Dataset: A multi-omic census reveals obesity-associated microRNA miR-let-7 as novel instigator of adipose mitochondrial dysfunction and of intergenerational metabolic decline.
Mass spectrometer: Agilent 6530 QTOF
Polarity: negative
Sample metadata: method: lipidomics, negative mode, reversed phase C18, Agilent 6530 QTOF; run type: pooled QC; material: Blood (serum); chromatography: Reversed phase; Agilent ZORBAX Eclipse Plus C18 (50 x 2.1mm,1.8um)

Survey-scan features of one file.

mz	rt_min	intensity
155.000	4.82	3.4e3
773.532	4.83	2.4e4
387.024	4.83	1.6e4
293.175	4.83	1.5e4
400.144	4.83	1.0e4
305.214	4.83	9.4e3
68.995	4.83	8.9e3
802.558	4.83	5.6e3
291.007	4.83	4.5e3
787.594	4.83	4.4e3
283.030	4.83	4.2e3
158.974	4.84	2.6e4
445.198	4.84	2.4e4
469.028	4.84	5.6e3
101.004	4.84	3.6e3
888.567	4.84	9.3e4
100.932	4.84	1.3e4
969.566	4.85	7.2e3
507.366	4.85	4.7e3
920.563	4.86	3.7e3
872.564	4.91	5.9e3
790.559	4.92	3.5e4
760.493	4.92	3.6e3
425.362	4.93	3.6e3
736.503	4.93	5.8e3
840.576	4.94	6.9e4
758.578	4.95	5.3e4
698.556	4.95	5.1e4
863.564	4.95	1.4e4
812.550	4.95	8.6e3
922.577	4.95	8.3e3
788.587	4.95	6.7e3
734.532	4.96	4.4e3
864.574	4.98	6.7e4
912.574	4.98	1.3e4
911.565	4.98	6.6e3
946.578	5.00	9.2e3
828.574	5.04	4.1e3
239.057	5.05	8.8e3
239.088	5.05	5.6e3
409.309	5.05	3.8e3
313.077	5.06	1.4e4
1454.874	5.08	7.2e3
980.581	5.08	7.9e3
913.579	5.11	1.3e4
157.001	5.11	4.1e3
898.578	5.12	3.6e4
974.565	5.12	3.8e3
738.506	5.13	6.5e3
792.540	5.13	4.9e3
1574.137	5.13	1.5e4
846.584	5.13	1.1e4
870.550	5.13	1.1e4
810.509	5.13	3.4e3
816.576	5.14	9.7e5
816.797	5.14	7.4e4
742.537	5.14	1.4e4
802.558	5.14	8.2e3
876.595	5.14	4.7e3
786.507	5.15	8.7e3
762.507	5.16	1.1e4
775.548	5.16	5.5e3
234.974	5.17	4.6e3
870.574	5.18	8.9e3
864.576	5.19	3.8e5
946.578	5.19	1.1e4
1598.138	5.19	7.7e3
868.585	5.19	3.7e3
918.548	5.19	3.6e3
1622.138	5.20	8.3e3
1646.138	5.20	4.8e3
826.559	5.20	4.8e3
840.576	5.21	5.7e5
766.538	5.21	1.1e4
804.572	5.21	4.8e3
894.564	5.22	7.3e3
789.611	5.24	4.9e3
922.578	5.25	2.0e4
913.581	5.27	6.5e3
339.325	5.27	4.7e3
59.076	5.27	3.7e3
365.341	5.31	7.8e3
768.551	5.31	3.5e3
842.589	5.32	1.6e5
714.506	5.32	3.5e4
796.512	5.32	5.8e3
874.575	5.33	3.8e3
792.574	5.34	3.4e4
890.590	5.35	3.7e4
716.513	5.35	4.0e3
972.594	5.35	3.7e3
948.593	5.37	1.0e4
762.507	5.37	2.0e5
866.591	5.37	1.2e5
844.509	5.37	2.4e4
614.534	5.37	9.3e3
552.498	5.37	4.2e3
732.497	5.37	4.0e3
846.531	5.37	4.0e3
738.507	5.38	8.1e4
554.513	5.38	4.7e3
844.589	5.39	2.6e4
820.514	5.39	1.3e4
843.594	5.42	7.8e4
655.421	5.42	4.2e3
924.593	5.42	1.6e4
582.508	5.42	4.4e3
1006.596	5.42	4.0e3
565.445	5.43	4.1e3
387.025	5.45	6.5e3
239.091	5.45	4.2e3
830.590	5.46	1.5e4
637.467	5.46	6.3e3
822.536	5.49	5.8e3
740.521	5.51	3.7e4
824.578	5.52	4.6e3
794.552	5.52	3.5e3
818.591	5.53	4.8e5
788.522	5.53	5.5e4
900.593	5.53	3.1e4
848.590	5.53	6.8e3
878.598	5.53	5.1e3
744.553	5.54	8.6e3
1578.167	5.54	6.8e3
764.522	5.55	1.2e5
854.590	5.55	7.7e3
872.561	5.55	6.0e3
804.577	5.55	4.6e3
976.580	5.55	3.6e3
846.527	5.56	1.3e4
902.600	5.56	5.4e3
239.057	5.60	6.9e3
313.078	5.61	7.1e3
982.597	5.61	7.0e3
850.596	5.61	4.2e3
826.595	5.63	9.5e3
726.587	5.63	5.2e3
786.608	5.63	4.9e3
223.019	5.65	3.6e4
387.025	5.65	9.4e3
353.341	5.66	3.9e3
381.008	5.67	6.2e3
463.011	5.67	4.8e3
239.092	5.68	4.7e3
305.022	5.70	2.2e4
698.512	5.70	9.5e3
828.517	5.72	1.8e4
716.522	5.72	8.2e3
746.512	5.73	1.1e5
852.611	5.75	9.4e3
722.512	5.75	6.1e4
804.516	5.75	9.8e3
1008.613	5.75	6.2e3
156.996	5.75	5.3e3
700.525	5.76	3.7e3
596.524	5.77	6.2e4
626.536	5.77	4.2e3
536.502	5.78	7.1e3
59.076	5.78	3.7e3
926.610	5.79	3.5e4
848.613	5.79	4.3e3
1002.596	5.79	3.8e3
748.526	5.80	6.5e4
830.562	5.80	7.7e3
1630.200	5.80	8.4e3
874.616	5.80	5.7e3
844.608	5.81	5.9e5
724.525	5.81	1.5e4
770.569	5.81	1.0e4
898.593	5.81	6.6e3
899.585	5.81	3.6e3
644.527	5.83	3.5e3
832.601	5.85	4.0e3
892.607	5.85	9.1e4
974.610	5.85	4.8e3
1654.198	5.85	4.4e3
772.528	5.87	2.9e4
794.569	5.87	7.1e3
922.584	5.87	4.8e3
868.607	5.88	4.2e5
854.579	5.88	4.3e3
1678.200	5.88	3.5e3
950.609	5.91	2.5e4
591.426	5.93	8.1e3
1032.613	5.93	5.0e3
817.640	5.93	3.8e3
592.427	5.93	3.7e3
750.537	5.94	8.2e3
804.610	5.95	4.9e3
547.435	5.95	3.6e3
772.623	5.99	3.5e3
742.538	5.99	6.1e4
824.542	5.99	1.1e4
449.359	6.00	3.7e3
820.604	6.01	1.4e4
895.624	6.01	7.5e3
598.539	6.03	1.1e4
368.360	6.03	5.2e3
790.538	6.04	3.4e4
367.357	6.05	2.0e4
